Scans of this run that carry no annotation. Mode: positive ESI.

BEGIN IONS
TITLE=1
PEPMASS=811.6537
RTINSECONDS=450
469.2766 999
809.4719 622
641.3966 295
541.3021 288
365.2302 281
285.2395 260
653.3879 250
763.4216 246
470.2744 227
583.3156 211
513.2236 168
709.4072 166
201.0392 164
381.1536 161
793.4632 161
598.3596 152
680.4135 152
753.4419 152
301.0879 145
555.3154 145
179.0539 143
766.0916 143
END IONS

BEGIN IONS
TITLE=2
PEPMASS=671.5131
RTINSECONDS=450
668.4039 999
469.2748 851
470.2769 592
669.4135 486
443.1862 363
285.2415 332
444.1896 260
471.2766 250
223.7788 233
414.2431 202
137.0969 198
269.1839 195
667.4068 195
309.2971 185
385.1949 181
525.2749 174
539.7913 171
600.1232 168
361.0758 164
668.2416 164
163.0005 161
185.0416 161
END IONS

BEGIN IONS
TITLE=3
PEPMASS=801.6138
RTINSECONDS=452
797.5075 999
285.2405 781
799.4658 769
799.5101 645
798.4937 585
491.2583 568
333.2031 479
551.2822 473
620.4819 461
314.2726 449
479.3663 408
470.2780 396
206.0931 367
271.1727 367
559.2062 361
621.4529 343
148.0759 331
265.1115 331
276.1074 331
469.2779 331
512.7617 313
542.2769 313
END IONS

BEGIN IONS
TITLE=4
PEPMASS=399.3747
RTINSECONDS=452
201.1294 999
397.2297 952
347.1453 890
257.1875 859
167.0370 812
285.1247 780
335.1810 765
275.1195 734
289.9876 718
126.0554 702
149.0510 702
231.0856 702
397.1740 702
283.1255 687
287.0636 687
272.0123 671
191.0643 624
379.2072 624
381.7226 624
383.2171 609
262.9255 577
178.9953 562
END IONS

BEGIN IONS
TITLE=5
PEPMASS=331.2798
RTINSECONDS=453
291.1881 999
236.0925 951
109.0987 809
217.0922 809
312.1486 809
289.1880 746
313.3029 730
283.2356 682
296.1398 682
258.1295 666
329.1991 650
275.1752 634
167.1371 603
239.2402 587
END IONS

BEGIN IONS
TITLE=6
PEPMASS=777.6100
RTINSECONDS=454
469.2764 999
593.4382 426
131.0870 382
157.0939 366
551.2841 342
212.2114 330
321.2038 318
470.2767 315
331.1881 307
279.1591 287
594.4477 271
133.0645 255
286.2437 239
550.2662 239
155.8767 235
292.1975 231
577.4335 231
341.2706 227
439.3516 219
469.2173 215
145.0953 211
767.4458 211
END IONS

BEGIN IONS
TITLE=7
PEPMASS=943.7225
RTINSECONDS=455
811.5082 999
940.5261 941
939.5272 891
631.3277 801
653.3084 561
105.0667 504
941.5523 454
121.0649 429
927.5891 421
261.2242 413
632.3310 413
937.0225 413
176.0678 404
315.2964 404
329.1779 396
351.1796 396
325.2469 388
667.3972 388
471.2759 380
350.2404 371
551.3694 371
810.5009 371
END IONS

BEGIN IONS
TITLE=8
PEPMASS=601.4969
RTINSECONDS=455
285.2409 999
373.1840 714
583.3815 542
439.3413 427
440.3476 313
374.1894 307
584.3831 242
599.3813 202
211.2067 163
286.2433 161
313.2678 159
299.1418 137
127.0395 128
599.4448 126
335.3118 122
97.0676 118
110.1050 118
265.2078 113
155.9588 109
109.0988 107
228.1250 107
398.9144 107
END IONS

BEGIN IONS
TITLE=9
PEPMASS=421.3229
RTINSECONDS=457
367.1790 999
332.1604 693
419.2819 593
269.1038 562
421.3209 500
251.0956 431
341.1815 375
418.2221 375
211.0323 368
350.1674 362
406.2382 356
383.1667 343
418.7344 343
351.2474 325
215.0187 319
100.0530 312
265.1052 312
315.1491 312
123.1189 306
245.0533 306
286.3460 300
258.0916 293
END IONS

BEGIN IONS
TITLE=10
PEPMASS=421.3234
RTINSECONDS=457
367.1795 999
349.1621 832
293.1287 594
368.1835 594
419.2451 587
249.0796 524
385.1936 524
183.0351 517
339.1547 489
251.0944 468
239.2360 454
97.0327 447
280.1371 447
361.2051 447
319.1361 426
339.2199 426
307.1717 405
322.7155 398
172.0775 391
331.1593 391
249.1801 384
261.0869 384
END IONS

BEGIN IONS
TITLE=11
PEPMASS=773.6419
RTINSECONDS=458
285.2396 999
469.2735 934
611.4634 647
771.4715 491
467.2759 382
559.4376 330
609.4504 330
382.2525 317
297.1384 313
229.1337 304
211.2026 300
229.2092 291
595.4539 282
593.4429 278
127.0429 256
594.4777 248
161.1311 235
181.1214 235
582.3898 221
591.4487 221
194.1221 217
382.1202 217
END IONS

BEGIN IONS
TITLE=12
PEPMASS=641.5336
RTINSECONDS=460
479.3710 999
285.2425 723
286.2441 364
639.2435 252
639.4095 203
269.1727 198
623.4102 194
413.2152 175
480.3787 165
552.2358 160
414.2197 137
339.1770 134
331.2222 112
270.1752 104
624.4120 101
467.3736 93
355.2473 91
481.3783 82
303.2508 76
337.1129 76
137.0618 75
625.4222 73
END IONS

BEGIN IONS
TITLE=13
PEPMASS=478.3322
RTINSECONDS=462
347.1465 999
430.7161 897
430.2232 887
347.1815 794
342.1605 719
431.2133 719
365.1626 607
399.2399 588
411.2097 579
287.7039 560
475.7834 523
245.0619 504
432.2512 504
476.3435 495
364.1365 486
181.0428 476
350.1581 476
394.2691 476
457.2625 476
243.0690 467
304.1346 467
342.6871 467
END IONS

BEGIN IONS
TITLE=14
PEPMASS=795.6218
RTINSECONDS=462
793.4683 999
285.2433 345
749.4417 336
792.4562 304
469.2737 281
541.2973 272
750.4473 209
616.4162 205
791.4508 179
707.4362 177
333.1902 163
421.3278 154
470.2708 150
125.0961 143
599.4196 143
633.4233 143
217.0538 136
467.3779 133
497.2380 131
226.9630 127
565.2631 127
683.3926 127
END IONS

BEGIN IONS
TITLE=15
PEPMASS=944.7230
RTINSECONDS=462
940.5312 999
941.5303 946
631.3248 303
632.3364 298
942.5403 270
603.4652 244
243.0070 122
843.4564 120
195.1456 118
940.6313 118
458.0714 114
941.6425 112
281.1125 110
291.1917 108
634.3337 108
185.0492 106
550.2664 106
269.0656 99
365.2274 99
349.1607 97
447.2872 95
577.2404 95
END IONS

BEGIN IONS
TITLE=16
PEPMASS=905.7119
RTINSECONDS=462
269.1703 999
479.3715 992
285.2417 963
627.4536 635
229.1436 571
561.4628 549
623.4219 542
577.4316 535
902.5120 535
583.2537 521
903.4745 507
480.3779 500
439.3331 492
853.4719 450
787.4279 443
286.2576 421
734.3724 421
333.1648 385
157.0989 378
233.1598 378
189.0774 364
174.0506 350
END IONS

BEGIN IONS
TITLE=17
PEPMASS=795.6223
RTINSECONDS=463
793.4689 999
792.4531 542
469.2755 528
285.2356 287
750.4449 246
155.1069 238
470.2802 199
313.2694 192
365.2206 190
709.4191 190
777.4998 187
347.1740 182
494.5638 180
541.2988 180
621.4688 175
653.3710 175
211.2140 163
566.2495 153
761.4725 148
468.3875 146
615.4219 143
471.2271 139
END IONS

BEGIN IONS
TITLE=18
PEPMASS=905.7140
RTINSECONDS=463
507.3635 999
903.4984 976
309.2446 678
285.2437 663
623.4248 589
226.9495 574
561.3989 544
627.4495 537
480.3737 500
328.1211 492
479.3736 492
835.4631 470
313.2670 447
854.4520 432
520.3784 418
562.4033 410
579.1844 395
853.4577 395
366.0959 388
169.1009 380
230.0741 380
261.1472 380
END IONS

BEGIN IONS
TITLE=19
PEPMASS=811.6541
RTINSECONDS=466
469.2736 999
777.4695 667
385.1741 335
365.2286 306
211.2002 301
809.4858 291
584.3091 286
778.4782 279
583.3120 272
668.4057 226
779.4800 223
194.9931 221
747.4269 221
285.2400 211
612.3855 209
366.2303 199
286.2460 196
641.4438 192
301.0901 184
741.4373 179
650.4799 177
693.4229 170
END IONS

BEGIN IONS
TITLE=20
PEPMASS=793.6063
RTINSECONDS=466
469.2775 999
229.1414 628
707.4285 405
439.3408 356
709.4374 348
617.4461 337
301.0837 333
285.2412 310
470.2774 306
541.2965 295
347.1788 261
105.0708 246
376.9549 242
619.4755 242
444.1706 231
632.4299 227
109.1009 223
287.1613 223
719.4325 223
509.2480 216
565.2610 208
601.4446 208
END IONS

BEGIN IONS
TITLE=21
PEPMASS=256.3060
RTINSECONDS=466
102.0885 999
183.1001 634
111.0468 621
89.0582 609
223.1242 573
240.2728 561
125.8610 536
254.1263 536
111.1160 524
176.1524 524
158.1511 488
202.9964 475
215.0389 463
237.2255 463
170.0104 451
197.0522 439
254.2722 439
END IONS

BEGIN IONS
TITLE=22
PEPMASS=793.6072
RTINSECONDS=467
347.1811 999
469.2748 938
707.4282 534
285.2407 483
565.2535 461
373.1083 356
791.5004 356
185.0462 331
653.3848 313
311.2481 309
749.4437 287
471.2864 280
601.4566 280
470.2780 273
566.2702 265
269.1733 262
619.4554 262
706.4194 251
382.2480 240
789.1048 236
654.3857 229
191.1112 225
END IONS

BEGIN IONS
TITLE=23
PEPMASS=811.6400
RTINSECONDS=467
469.2738 999
809.5010 587
367.2457 453
541.2983 439
385.1881 421
201.0364 398
313.2719 393
777.4721 384
583.3063 365
443.1902 333
365.2348 328
285.2382 324
267.2123 254
765.4461 254
778.4803 254
369.2827 245
653.3826 245
278.2081 236
749.4330 236
793.4608 231
302.0966 226
642.4265 226
END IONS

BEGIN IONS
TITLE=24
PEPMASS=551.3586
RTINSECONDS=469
533.2552 999
551.3528 757
463.2153 618
534.2570 479
477.2732 469
522.2557 417
523.2932 397
494.2596 386
407.2209 371
450.2441 360
461.2344 350
523.2593 329
516.7537 324
247.1451 309
434.2369 304
310.3167 293
449.2324 293
460.2180 288
473.2361 273
509.7699 273
187.1320 268
399.2175 268
END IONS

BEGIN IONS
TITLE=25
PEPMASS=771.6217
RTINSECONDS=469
285.2398 999
286.2418 282
753.4755 271
591.4222 220
768.5215 188
159.0801 186
592.4290 184
107.0817 181
385.1907 175
171.0971 171
507.2619 171
193.1175 152
439.3446 145
543.2681 145
521.3867 130
754.4817 130
593.4258 128
145.1004 126
705.5786 126
594.4346 124
533.3862 122
613.4968 120
END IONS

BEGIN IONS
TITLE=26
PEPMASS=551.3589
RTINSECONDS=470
533.2490 999
534.2579 982
551.3523 768
460.2254 502
435.2119 457
523.2748 390
481.2589 378
533.3557 378
549.2873 361
463.2336 356
430.2081 350
461.2417 339
448.2610 316
524.2715 311
357.9964 305
436.2142 305
446.2088 305
226.9545 299
264.8943 299
322.6610 299
421.2379 299
549.7523 299
END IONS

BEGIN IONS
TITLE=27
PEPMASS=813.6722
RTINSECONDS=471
469.2783 999
811.4809 844
585.3256 790
470.2804 407
367.2418 375
809.5044 360
777.4574 321
805.4218 314
311.2544 290
642.3958 290
185.0712 275
368.2495 263
301.0842 256
541.3272 256
641.3840 252
313.2703 248
470.3523 244
810.5099 244
226.0799 232
314.2689 228
778.4724 228
667.3856 221
END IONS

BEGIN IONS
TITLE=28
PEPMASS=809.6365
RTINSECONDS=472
469.2754 999
470.2756 475
285.2437 270
541.2932 270
807.4885 261
447.2994 245
368.2404 242
339.2813 239
679.4253 236
549.2458 230
641.3994 230
627.4598 205
347.2416 202
367.2466 202
127.1211 195
457.3591 192
765.4373 192
642.3957 186
777.4911 186
255.1616 183
479.3611 180
239.1236 174
END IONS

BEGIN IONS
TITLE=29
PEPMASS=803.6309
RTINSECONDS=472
801.4839 999
313.2729 705
285.2378 518
559.4320 455
286.2436 443
799.4731 431
335.2502 400
308.2304 368
495.2985 362
770.9515 362
583.8251 356
239.1821 350
562.4202 343
607.4156 343
337.1476 337
615.4248 337
625.4127 331
209.1872 325
309.2235 325
311.2587 325
553.2975 325
166.0533 318
END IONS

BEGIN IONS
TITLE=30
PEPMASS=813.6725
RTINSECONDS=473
469.2740 999
811.4891 799
585.3236 254
470.2801 232
809.4872 213
367.2472 211
229.1471 207
211.1996 192
779.4821 139
777.4745 128
586.3251 126
313.2671 116
691.3962 114
179.0993 112
471.2837 112
680.4230 112
332.1097 110
494.3816 110
506.4144 108
651.4138 108
279.1561 106
511.7533 106
END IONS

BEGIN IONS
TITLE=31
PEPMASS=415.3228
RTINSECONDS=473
283.1192 999
383.2108 815
384.2212 781
401.2266 735
211.0597 712
149.0245 643
285.2468 643
293.1822 620
339.2213 597
269.1148 586
147.0318 574
331.7435 574
135.0796 562
230.0744 551
265.0534 551
335.1194 551
381.1633 551
235.0851 528
251.0979 517
301.1441 517
397.2198 517
198.9651 505
END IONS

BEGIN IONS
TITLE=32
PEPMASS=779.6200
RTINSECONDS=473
777.4771 999
469.2739 309
179.1393 157
470.2786 152
309.2424 143
775.4678 140
311.2489 131
775.4771 122
468.2705 117
145.0560 105
159.0862 99
552.3024 91
603.4286 91
553.0495 89
770.3117 87
290.1845 85
351.2363 85
495.3157 85
259.1222 84
380.2779 84
517.2468 84
553.3116 84
END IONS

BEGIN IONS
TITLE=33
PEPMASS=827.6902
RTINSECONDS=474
825.5048 999
497.3093 529
498.3128 433
824.5226 411
823.5228 363
313.2680 348
351.2569 281
349.2396 270
823.5050 266
589.5085 204
329.2845 196
353.2319 192
623.3795 192
638.7923 192
253.1446 189
271.1649 189
302.1051 189
782.6052 189
192.1087 185
224.0826 185
481.2744 181
245.1218 178
END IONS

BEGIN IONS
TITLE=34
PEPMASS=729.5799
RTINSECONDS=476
257.2513 999
727.4639 938
716.3352 922
477.1721 876
301.1683 861
659.6931 815
565.4260 784
179.1098 753
615.6916 753
257.2098 738
371.2622 738
243.1116 722
251.1341 722
215.1499 707
267.1340 707
171.0604 692
331.1707 676
706.7201 676
182.0112 661
219.0114 661
244.1194 661
259.1187 661
END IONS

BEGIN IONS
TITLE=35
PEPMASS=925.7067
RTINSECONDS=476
922.0104 999
923.0093 409
631.3252 391
697.3378 277
763.4938 274
411.0331 235
465.0544 220
769.3722 220
314.2939 217
687.5156 213
295.0249 203
712.9022 199
669.4344 192
583.2587 188
745.4932 188
203.1071 181
311.2636 181
767.3629 178
793.8575 178
859.2699 178
276.2231 174
350.9041 171
END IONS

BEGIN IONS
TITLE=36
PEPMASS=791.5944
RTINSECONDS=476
749.4394 999
469.2761 715
285.2413 531
691.4416 357
541.2943 341
315.1068 280
301.0885 248
575.4236 245
313.2707 231
611.3784 215
211.2003 201
692.4437 201
607.4861 177
750.4460 176
777.4767 171
499.2438 163
470.2849 154
693.4177 154
542.3027 145
507.3727 143
627.4469 135
371.1690 132
END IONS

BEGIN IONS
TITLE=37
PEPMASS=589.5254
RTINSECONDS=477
423.2650 999
109.1010 590
311.2547 590
291.1698 570
365.2313 540
587.3824 540
422.2693 530
460.3375 530
355.1822 519
364.2178 519
174.0381 490
463.1342 480
380.1460 470
471.3192 460
148.1167 450
548.8268 440
255.0984 430
489.3722 430
533.1726 430
586.3145 430
226.9458 420
483.7445 420
END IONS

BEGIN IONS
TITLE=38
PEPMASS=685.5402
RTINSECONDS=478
353.2637 999
353.3056 860
682.4374 796
285.2426 564
162.1277 546
683.4348 546
361.7003 527
398.7325 527
414.7782 527
581.1554 518
367.3121 509
203.0477 500
207.1374 500
253.1505 500
537.3809 490
457.2061 481
285.1687 462
140.0639 453
170.0911 444
544.4114 444
286.2350 426
681.4709 426
END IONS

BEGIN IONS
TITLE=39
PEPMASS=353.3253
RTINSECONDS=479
249.1417 999
255.0917 685
351.2560 628
201.0108 599
288.9167 571
308.1710 552
203.0985 533
128.1080 495
291.1851 476
229.1182 466
277.1963 447
299.1272 447
294.1265 438
335.1846 438
279.1779 428
143.1079 419
281.1165 409
351.1091 409
351.1794 409
132.9920 400
159.1111 400
293.2280 390
END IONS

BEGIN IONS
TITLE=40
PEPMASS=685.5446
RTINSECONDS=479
353.2668 999
683.4344 502
313.2756 322
469.2765 235
507.3981 227
354.2693 213
497.3146 210
682.4281 172
683.3958 169
670.3624 164
149.1336 158
422.2524 158
630.3098 153
213.0852 145
280.2030 139
136.0665 137
184.1060 137
175.1133 134
233.2333 134
332.1855 134
504.3675 134
526.3425 134
END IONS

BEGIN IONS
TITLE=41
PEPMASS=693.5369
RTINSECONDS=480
465.2079 999
469.2747 807
470.2771 447
691.4803 203
243.0787 177
203.0522 172
511.3986 172
466.2125 165
313.2733 161
285.2408 159
255.1563 150
248.1299 141
437.1471 141
211.2000 139
207.1428 136
212.2174 127
466.2908 127
467.3658 123
469.3900 121
547.3536 119
220.9357 116
274.1728 116
END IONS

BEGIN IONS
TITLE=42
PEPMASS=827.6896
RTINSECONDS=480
825.5275 999
497.3062 192
469.2779 180
609.3154 173
353.2258 154
571.3099 152
824.5155 140
313.2675 133
783.5217 114
131.0939 106
314.2712 98
823.5146 98
610.3381 96
264.9720 90
381.1665 90
470.2695 90
121.0628 88
171.1046 88
293.2124 87
210.1179 83
603.4587 83
216.1872 82
END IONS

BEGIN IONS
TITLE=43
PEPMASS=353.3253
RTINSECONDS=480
281.1054 999
241.0909 784
249.1416 594
165.0214 446
214.9221 429
351.1934 429
351.7551 429
222.0997 413
252.0051 413
127.0986 388
107.0938 380
133.0998 372
124.9917 347
324.2177 347
197.0493 339
313.2327 339
223.1271 330
251.1245 330
263.0922 330
242.2417 322
257.1522 322
305.2120 322
END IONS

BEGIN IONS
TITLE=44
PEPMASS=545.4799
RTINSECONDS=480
333.2018 999
415.3991 503
506.0956 460
495.2750 417
273.1752 402
263.1577 373
153.1705 359
321.2361 359
276.1997 345
543.2872 345
228.1762 323
415.4303 323
238.2411 316
543.3503 316
289.1780 302
161.1306 294
215.0621 294
249.1479 294
109.0987 280
315.1870 280
334.2087 280
355.2040 280
END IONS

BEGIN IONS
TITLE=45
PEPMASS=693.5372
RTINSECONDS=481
469.2764 999
465.2092 459
470.2753 211
285.2448 196
466.2148 184
437.1514 162
247.1311 130
171.1145 126
313.2730 126
447.2944 118
467.2171 116
691.4565 108
185.0444 102
690.9067 91
273.1641 89
189.1272 88
255.1604 88
286.2426 86
468.9811 73
211.2044 69
99.0066 68
365.1318 68
END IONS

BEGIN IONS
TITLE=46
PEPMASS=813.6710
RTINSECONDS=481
469.2765 999
810.5049 873
811.4930 720
809.4920 493
585.3231 408
285.2404 383
470.2715 328
779.4990 322
781.4852 291
201.0730 279
291.1988 260
643.4533 230
211.2029 218
471.2760 218
367.2423 211
495.3178 211
229.1442 205
586.3229 202
149.0997 175
364.1985 175
311.2566 172
780.5037 172
END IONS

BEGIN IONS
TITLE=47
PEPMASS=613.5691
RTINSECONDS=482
611.4129 999
259.2262 626
201.0081 570
287.1819 476
311.1444 458
247.1356 448
156.0311 430
317.2115 430
179.0673 420
295.1994 420
109.1030 411
321.1723 401
473.7554 392
593.0411 392
525.3571 374
595.4473 374
388.1416 364
531.1569 364
223.1987 346
229.2087 346
303.1957 346
306.1239 346
END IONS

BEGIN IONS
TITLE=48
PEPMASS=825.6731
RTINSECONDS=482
823.5139 999
469.2800 396
822.5043 364
353.2231 289
693.4194 282
285.2387 203
821.5019 189
313.2695 173
609.3317 164
569.3038 155
379.2437 153
497.3096 150
585.4664 148
805.4930 148
615.4894 137
284.1210 134
586.4684 134
694.4142 132
354.2299 130
611.3344 130
287.2560 127
693.4984 125
END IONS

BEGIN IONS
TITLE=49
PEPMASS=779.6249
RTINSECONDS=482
777.4717 999
775.4611 872
776.4608 748
469.2740 742
285.2403 226
333.2026 201
776.5801 184
307.2217 169
548.2625 167
693.4178 159
613.4816 151
616.4494 142
470.2805 132
547.2452 125
493.3287 123
107.0445 115
305.1706 115
389.2284 113
551.2881 111
581.2990 107
595.4036 105
165.0829 102
END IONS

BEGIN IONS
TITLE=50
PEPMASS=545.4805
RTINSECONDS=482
333.2014 999
187.0829 565
334.1982 524
139.0824 426
199.1138 426
271.1892 409
462.2692 409
196.0312 401
349.2250 401
479.1897 377
539.3060 377
109.0968 369
159.1218 369
283.2528 369
358.2829 369
230.9111 352
255.9062 352
443.2529 352
243.0821 344
351.2286 344
365.1068 344
415.4105 344
END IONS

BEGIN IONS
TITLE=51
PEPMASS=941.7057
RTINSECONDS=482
703.3507 999
363.0868 686
631.3270 508
347.0922 496
535.1631 424
759.4125 407
547.2363 375
395.2402 341
814.4690 321
695.3107 299
923.5403 286
924.5397 274
717.3665 271
775.4288 271
855.4764 264
704.3512 257
169.0493 247
185.0424 234
257.0654 234
463.1395 232
557.2908 232
319.0919 224
END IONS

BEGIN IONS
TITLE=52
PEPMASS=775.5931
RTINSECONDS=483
469.2760 999
547.2510 386
470.2837 376
329.1706 372
286.2437 241
773.4845 212
285.2427 181
471.2824 162
331.1898 143
211.1990 139
383.2418 121
550.2689 120
576.4327 120
289.1714 116
559.4338 115
593.4457 105
773.6172 103
614.4033 102
772.4798 102
330.1725 98
263.1643 97
411.2913 94
END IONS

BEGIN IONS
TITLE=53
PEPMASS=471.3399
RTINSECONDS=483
462.2548 999
462.7561 581
315.1588 310
356.1486 176
389.2219 150
463.2569 138
429.2300 129
429.7361 115
348.1467 110
277.2113 107
158.9940 106
462.1961 102
468.5565 99
463.7641 96
97.0316 92
107.0898 89
278.2139 89
398.7343 84
243.0944 83
211.1057 81
275.0402 80
376.6653 80
END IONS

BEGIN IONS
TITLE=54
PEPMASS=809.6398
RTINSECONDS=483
469.2734 999
470.2809 424
363.2133 411
243.0810 372
585.3147 327
777.4780 320
285.2408 296
711.4405 289
496.2988 254
185.0414 247
711.4032 244
765.4521 244
265.1405 240
642.3831 240
806.4951 240
206.0673 233
368.2390 230
581.2903 223
439.3382 216
133.1114 212
805.5048 212
807.4547 212
END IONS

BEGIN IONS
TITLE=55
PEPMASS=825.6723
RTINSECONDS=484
823.5170 999
469.2778 200
822.5071 196
380.2451 193
821.5067 191
821.4723 187
497.3110 159
239.2313 157
491.2575 155
435.2737 146
625.4279 141
470.2755 139
279.1280 137
379.3466 134
285.2433 132
276.2065 130
277.1764 123
349.2321 123
185.0379 121
313.2680 121
450.7503 121
598.3320 116
END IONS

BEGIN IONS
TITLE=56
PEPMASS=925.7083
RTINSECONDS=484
631.3284 999
632.3335 847
922.0086 575
697.3427 541
763.4987 480
764.5016 446
923.5502 446
923.0222 344
562.4500 329
925.7159 284
463.1442 261
881.4510 261
633.3285 238
142.1620 234
561.4412 223
160.1345 219
893.3372 216
471.7521 212
639.2401 204
672.3378 201
211.2046 197
333.1747 197
END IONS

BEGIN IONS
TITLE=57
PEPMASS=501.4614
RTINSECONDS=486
275.1988 999
293.2083 443
165.1268 359
133.1010 293
177.1287 285
119.0847 271
135.1166 263
121.1024 234
194.1163 212
223.1364 205
147.1138 198
183.1369 194
237.1473 194
459.2281 190
149.0998 187
285.2360 187
306.8488 183
56.0775 176
107.0864 176
257.1909 176
473.2534 172
93.0670 168
END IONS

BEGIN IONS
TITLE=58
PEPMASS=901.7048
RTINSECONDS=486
285.2421 999
519.4032 641
479.3701 390
577.4402 382
721.4839 358
559.4371 337
349.2352 233
560.4377 208
286.2442 199
520.4084 195
453.2515 189
309.2044 163
217.1564 161
578.4515 159
275.1982 148
537.4115 148
379.2135 132
481.3795 131
722.5026 121
894.0516 119
898.4965 117
287.2393 115
END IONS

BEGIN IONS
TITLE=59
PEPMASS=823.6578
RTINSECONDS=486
821.5023 999
469.2754 393
820.4935 344
211.2026 201
285.2392 178
314.2707 164
497.3064 164
819.4953 154
341.2825 150
494.7888 150
258.1269 138
569.2924 136
286.2489 133
354.2414 126
129.0583 124
480.3861 124
822.1304 124
351.2252 122
145.1052 119
431.2397 119
667.4005 119
727.4454 119
END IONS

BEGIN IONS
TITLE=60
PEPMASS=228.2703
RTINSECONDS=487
145.9278 999
156.0955 453
226.2204 446
155.1270 438
156.0408 424
117.9215 388
195.1412 367
109.0987 345
181.0726 338
186.9502 338
201.0982 316
135.0493 309
152.0101 309
190.1327 309
211.1055 309
149.1092 287
163.9474 287
141.9602 280
210.2188 280
166.8414 273
128.9518 259
END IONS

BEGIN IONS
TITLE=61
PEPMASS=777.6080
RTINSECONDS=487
693.4160 999
469.2765 631
285.2373 478
694.4152 383
707.4352 320
775.4502 297
695.4132 279
331.1809 268
667.3949 256
333.2050 248
465.2098 225
470.2693 199
332.1867 193
350.2442 178
189.1243 164
313.2688 161
145.1025 158
231.1619 158
199.1079 156
211.1907 156
283.2223 156
597.4215 156
END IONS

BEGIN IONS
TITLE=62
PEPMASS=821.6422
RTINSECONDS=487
819.4820 999
285.2386 808
497.3029 602
479.3731 431
776.4619 416
469.2729 406
467.3743 397
693.3817 392
775.4584 392
565.2605 357
267.1695 333
598.3345 299
540.3086 279
496.2985 269
498.3233 269
560.4959 264
147.0870 260
328.4021 260
481.2213 260
649.2686 260
694.3969 260
243.0880 255
END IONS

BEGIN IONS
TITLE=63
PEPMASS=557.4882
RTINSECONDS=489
525.3660 999
495.3546 621
527.3829 516
220.0910 501
555.3183 360
496.3488 327
554.3571 283
526.3755 222
444.3256 214
490.8647 200
149.0388 196
509.6970 196
331.1585 193
222.0997 189
233.0690 185
288.9316 185
154.0782 182
87.8901 174
261.1349 174
235.1304 171
474.7126 171
204.9403 167
END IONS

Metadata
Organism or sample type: Cyanobacteria
Acquired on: maXis
Preparation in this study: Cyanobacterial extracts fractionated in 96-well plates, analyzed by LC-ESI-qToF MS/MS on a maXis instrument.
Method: LC-ESI-qToF MS/MS, maXis
Title: Cyanobacteria
